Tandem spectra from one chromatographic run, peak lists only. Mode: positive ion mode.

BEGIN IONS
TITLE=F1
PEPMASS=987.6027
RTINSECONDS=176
984.4541 7
843.2187 7
831.3227 8
828.1815 8
762.1553 7
650.9105 8
533.1691 8
533.1336 8
519.1488 7
507.1429 14
506.1349 32
505.1299 100
504.1379 8
502.1204 9
502.0535 9
501.1703 7
481.5692 8
402.2325 7
393.1767 9
270.0159 9
249.1265 7
162.0275 11
END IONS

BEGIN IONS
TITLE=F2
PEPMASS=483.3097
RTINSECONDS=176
481.1981 12
391.1079 11
385.7858 11
344.1117 12
343.0992 21
325.0851 17
317.0966 10
313.1032 18
242.0726 11
238.0395 10
231.8482 10
231.0628 36
216.0937 11
214.1091 12
200.0088 10
187.9733 14
182.0504 30
181.0496 100
174.1039 12
153.0537 20
125.0603 13
78.9272 11
END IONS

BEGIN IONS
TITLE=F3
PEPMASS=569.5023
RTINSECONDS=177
567.6015 71
542.4885 83
528.7234 67
522.1550 55
512.1361 71
509.7567 58
506.1463 72
500.0182 65
380.0580 71
369.0477 65
361.1614 100
324.1500 58
320.9995 62
286.1248 58
285.0688 61
264.0750 79
249.1145 63
249.1046 65
223.0792 63
193.0850 57
159.0826 68
153.0668 59
END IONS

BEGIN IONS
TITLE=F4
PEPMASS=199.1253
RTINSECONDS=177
183.0408 20
181.1236 85
155.1046 74
155.0749 91
152.1180 62
140.0457 64
138.8696 65
96.9402 68
91.0566 100
END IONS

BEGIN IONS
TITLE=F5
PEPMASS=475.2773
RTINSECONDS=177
473.1965 100
456.1836 57
407.1968 75
405.0994 57
393.1177 85
385.0945 67
345.1463 93
337.1450 75
332.2050 68
331.2119 53
311.1295 70
306.1234 87
289.7479 82
289.0742 82
272.1490 70
269.0752 83
261.1213 83
250.1485 73
239.1219 62
237.0922 58
225.1108 82
131.0498 82
END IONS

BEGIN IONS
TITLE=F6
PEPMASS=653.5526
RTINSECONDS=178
638.7943 70
608.1982 83
595.1075 73
574.3640 52
519.2678 64
511.5471 59
496.0444 50
452.7270 50
444.2732 56
417.1071 59
414.8708 55
409.2157 68
362.1046 67
353.1746 67
324.1451 56
234.1024 52
225.1022 50
222.1384 71
213.0597 100
201.0462 55
189.0556 56
151.0353 56
END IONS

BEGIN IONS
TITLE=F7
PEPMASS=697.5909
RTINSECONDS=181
694.4152 100
677.3961 81
646.2203 75
603.9814 81
577.6222 76
568.5900 70
567.4897 67
534.0831 70
481.0734 73
432.0241 71
425.1854 70
421.3575 67
412.1684 98
393.1428 71
377.0162 68
373.0739 94
369.2210 68
362.0334 95
349.0290 75
297.0533 79
267.1504 75
199.1017 84
END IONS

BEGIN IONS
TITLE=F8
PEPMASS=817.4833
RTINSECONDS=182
815.1851 28
789.2313 32
765.2930 26
755.1343 32
753.2245 40
723.0850 45
718.8798 45
654.6296 26
647.4045 23
609.0487 34
569.1928 26
547.2236 100
547.1569 32
544.7035 26
512.0928 30
490.6001 33
475.1190 32
453.2276 34
339.0268 33
337.1023 31
295.1426 28
233.0596 43
END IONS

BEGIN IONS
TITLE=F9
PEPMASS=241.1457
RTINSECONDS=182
241.1456 27
239.1187 34
227.1314 31
225.1504 38
223.1572 37
222.0854 26
214.0721 28
207.0728 42
203.1059 33
183.1356 33
183.0979 26
182.1218 42
181.0470 100
179.1055 33
177.0288 37
173.0690 42
159.0620 58
157.9908 39
155.0704 36
137.0609 44
133.0878 32
86.1056 54
END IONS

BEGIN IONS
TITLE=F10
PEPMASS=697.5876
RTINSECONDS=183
694.4204 56
694.2788 56
671.3585 65
667.2246 73
662.2172 56
656.3566 81
652.4217 63
632.1287 79
528.6794 56
498.2593 67
475.1341 75
413.2842 81
381.1968 89
366.0998 71
336.9963 100
326.9174 60
317.1333 65
298.0143 56
225.1175 71
181.0519 79
133.0557 65
123.0395 67
END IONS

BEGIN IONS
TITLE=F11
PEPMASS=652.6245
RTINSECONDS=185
645.8251 41
639.2174 33
635.3835 100
576.3072 45
524.5508 48
503.3087 38
490.0973 41
427.1404 36
421.1243 34
398.0621 33
393.1805 72
388.1121 34
387.1115 63
369.2436 44
361.2119 34
336.2731 34
321.1465 43
309.1887 32
285.1405 65
269.1574 34
245.0796 38
91.0550 33
END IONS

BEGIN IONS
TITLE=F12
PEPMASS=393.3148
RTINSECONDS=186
391.1799 70
375.0941 92
351.0056 71
348.1593 70
301.0967 60
295.9531 83
285.1098 65
232.0883 70
228.0766 94
219.0295 65
209.0934 78
209.0589 100
199.0594 62
195.0426 68
178.1184 54
174.0730 71
167.0384 79
165.0228 67
162.1319 86
150.0223 67
149.0270 75
113.1314 70
END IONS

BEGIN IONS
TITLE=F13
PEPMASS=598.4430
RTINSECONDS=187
521.1019 22
519.1713 38
402.1503 36
401.1542 50
390.2202 19
383.8079 21
383.1458 23
292.1161 25
267.0688 22
266.1094 34
265.1060 100
248.1044 20
235.0923 72
220.0969 22
205.0838 82
180.0854 27
172.9956 19
168.0197 22
167.0689 48
165.9497 22
145.0649 20
144.0601 22
END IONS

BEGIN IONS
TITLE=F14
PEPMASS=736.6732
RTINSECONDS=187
734.6724 56
720.4326 46
706.6865 64
705.7822 64
695.2801 41
689.9226 43
689.5178 55
637.2969 58
603.2865 54
589.0892 61
433.0376 39
423.2136 49
404.0997 42
339.1804 100
319.0804 45
284.9250 47
281.0753 43
253.0245 48
187.0801 51
157.0590 49
156.0506 47
112.0861 41
END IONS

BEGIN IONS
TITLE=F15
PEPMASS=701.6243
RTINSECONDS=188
698.4373 49
696.4980 50
689.4158 70
600.7136 62
595.1907 64
570.2800 50
546.1205 59
544.3083 59
439.1380 51
421.1611 50
397.2130 54
385.0799 67
372.2515 54
369.1710 58
367.1474 54
327.0323 58
313.9517 64
268.9486 64
238.0959 76
181.0501 100
179.1184 61
118.0852 58
END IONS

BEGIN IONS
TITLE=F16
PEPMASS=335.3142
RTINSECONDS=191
333.1742 64
313.9833 70
311.0565 68
303.0679 67
301.1655 84
286.0446 71
283.1776 68
276.0683 60
272.8558 63
271.1001 70
270.8413 70
244.9954 78
239.1255 68
236.9426 78
217.7884 66
202.1007 70
190.1243 89
187.0637 60
181.0517 59
178.9665 100
176.9093 67
171.0693 66
END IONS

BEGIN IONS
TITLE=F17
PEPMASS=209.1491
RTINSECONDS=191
194.0572 44
192.0747 47
191.0685 100
186.9929 43
175.0773 41
167.0718 51
166.0574 44
164.9387 65
163.0809 62
154.8176 39
147.0441 53
134.0351 43
131.8257 53
123.0460 48
121.0659 71
118.0410 47
115.0485 39
112.9917 49
111.9745 53
110.0352 48
109.0667 58
106.0393 45
END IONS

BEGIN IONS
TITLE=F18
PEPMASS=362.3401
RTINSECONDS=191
359.6817 42
347.1945 40
330.1741 35
327.1833 34
321.1963 37
317.0936 36
291.1933 38
288.1182 37
287.1765 40
265.1737 37
243.1506 43
235.0717 38
233.1080 35
227.0562 37
221.1346 100
209.0444 40
199.1256 44
177.1120 66
155.1018 61
133.0878 47
123.0416 34
119.9991 39
END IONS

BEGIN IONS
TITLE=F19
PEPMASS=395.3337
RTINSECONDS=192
393.2448 47
393.1885 86
389.7995 55
363.2379 50
361.2382 59
357.1725 55
332.3072 50
324.0987 70
300.0856 55
293.0673 59
265.1049 49
257.1305 53
253.1289 54
243.0277 49
228.0677 65
227.0604 49
221.0721 53
211.0888 100
175.0246 55
167.0718 51
163.9511 53
161.0568 61
END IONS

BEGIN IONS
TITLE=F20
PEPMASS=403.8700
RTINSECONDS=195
402.2682 25
401.7534 25
396.7380 25
396.2258 25
395.7262 100
395.2243 82
394.8514 27
393.2612 25
392.7453 35
385.2410 42
384.7286 27
384.2265 39
306.6852 26
285.1570 25
280.2254 27
261.1284 24
254.1464 24
232.1234 43
211.1212 29
177.1080 31
133.0830 30
115.0785 28
END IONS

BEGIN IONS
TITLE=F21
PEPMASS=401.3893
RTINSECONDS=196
399.2383 29
395.7273 54
395.2244 100
393.2396 31
392.7462 50
385.2078 30
384.2375 32
383.2430 29
383.1895 26
380.1057 38
372.1172 26
351.1921 31
341.2433 30
298.1104 29
259.1578 27
241.1764 29
221.0545 28
177.1107 32
166.0883 37
145.1082 35
133.0854 27
123.0417 26
END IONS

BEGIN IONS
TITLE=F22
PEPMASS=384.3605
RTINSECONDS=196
382.1922 36
381.2047 43
372.1482 36
367.2317 49
349.1890 35
340.2151 34
319.0286 40
315.0779 41
292.1725 56
291.1190 32
270.0988 40
268.9652 44
268.1304 41
244.2146 42
225.1087 43
221.1358 68
217.0845 38
199.1313 51
177.1088 100
173.9866 43
167.0361 37
133.0836 33
END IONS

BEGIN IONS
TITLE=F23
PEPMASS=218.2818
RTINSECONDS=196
200.1983 53
198.7762 20
189.9792 94
177.9540 100
173.1162 96
165.0514 100
126.0978 73
107.0357 88
END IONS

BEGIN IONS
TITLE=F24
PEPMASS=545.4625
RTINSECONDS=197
543.9191 100
543.5061 94
542.8058 74
542.6482 74
541.1936 94
538.8121 87
534.7848 87
534.2986 81
517.6921 90
517.4929 85
489.1380 77
483.1709 79
475.0909 77
474.1112 76
361.0913 77
343.0988 76
315.0814 84
303.9489 81
303.1723 92
282.1410 84
237.1176 76
132.1071 85
END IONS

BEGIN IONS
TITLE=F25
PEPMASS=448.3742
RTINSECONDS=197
446.2310 62
441.7612 62
439.7016 75
438.2516 75
437.7343 64
437.2367 77
357.0228 78
336.2261 70
318.1726 90
312.1810 80
301.1108 68
298.0523 68
283.1111 61
279.1175 67
239.1228 62
233.0840 100
210.1107 67
199.1045 80
195.0650 81
161.0545 85
150.1004 75
123.0418 67
END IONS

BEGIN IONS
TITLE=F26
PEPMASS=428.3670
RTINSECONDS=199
426.2581 22
425.9124 22
425.7498 23
419.7419 23
418.2354 21
417.7398 45
417.2366 100
394.0551 23
385.1119 24
366.0546 21
359.2562 21
285.1642 23
276.0609 20
265.1632 21
239.1014 21
232.1329 25
221.1339 46
219.1242 23
212.0713 24
167.0671 22
133.0822 23
102.0694 25
END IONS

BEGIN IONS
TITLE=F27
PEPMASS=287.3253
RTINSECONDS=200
285.1575 11
285.1306 13
254.0770 13
251.0884 11
242.1202 13
233.1450 12
229.2147 9
215.0255 17
210.2060 13
205.0990 9
200.0915 9
195.1013 13
193.9939 13
185.1780 17
184.1672 100
184.1417 21
183.7854 8
177.0157 12
148.1202 15
112.8989 8
103.0730 10
78.0655 10
END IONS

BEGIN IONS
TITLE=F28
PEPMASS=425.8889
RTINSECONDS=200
424.1615 29
418.2492 27
417.2410 73
406.2537 57
397.2058 26
377.2330 32
328.0810 30
317.1691 27
309.1942 33
271.0975 27
243.1477 59
236.1352 29
221.1342 100
211.1129 29
210.1108 26
199.1221 27
177.1097 27
144.0747 37
137.0564 25
133.1040 32
133.0846 30
120.0844 36
END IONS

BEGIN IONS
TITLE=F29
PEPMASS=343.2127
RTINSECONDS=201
326.0954 35
325.1658 46
325.0867 50
323.1971 35
304.8482 31
283.1513 37
283.0844 35
279.0643 37
275.1819 37
263.1068 31
221.9788 32
207.0385 30
199.0596 65
181.0521 59
163.0726 52
153.0575 32
143.1140 38
137.0751 45
137.0586 100
131.0571 44
123.0440 40
121.0611 30
END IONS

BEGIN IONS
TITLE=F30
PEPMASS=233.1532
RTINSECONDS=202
217.1990 36
216.0918 82
212.0797 64
194.0770 74
189.0425 81
173.1425 7
163.9719 100
158.1185 58
149.1172 39
145.8909 15
139.0719 60
END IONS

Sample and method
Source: Homo sapiens
MS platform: maXis
Study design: Skin swabs from many body sites of two healthy volunteers were analysed by LC-MS/MS to map the molecular composition of the skin surface in 3D. Beauty products used by the subjects and blanks are also included.
Preparation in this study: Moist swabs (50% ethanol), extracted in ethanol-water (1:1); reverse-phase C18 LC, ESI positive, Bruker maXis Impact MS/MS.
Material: skin swab
Extract: ethanol-water (1:1)
Clinical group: healthy
Method: electrospray ionization (positive), C18 reverse phase, maXis Impact
Study: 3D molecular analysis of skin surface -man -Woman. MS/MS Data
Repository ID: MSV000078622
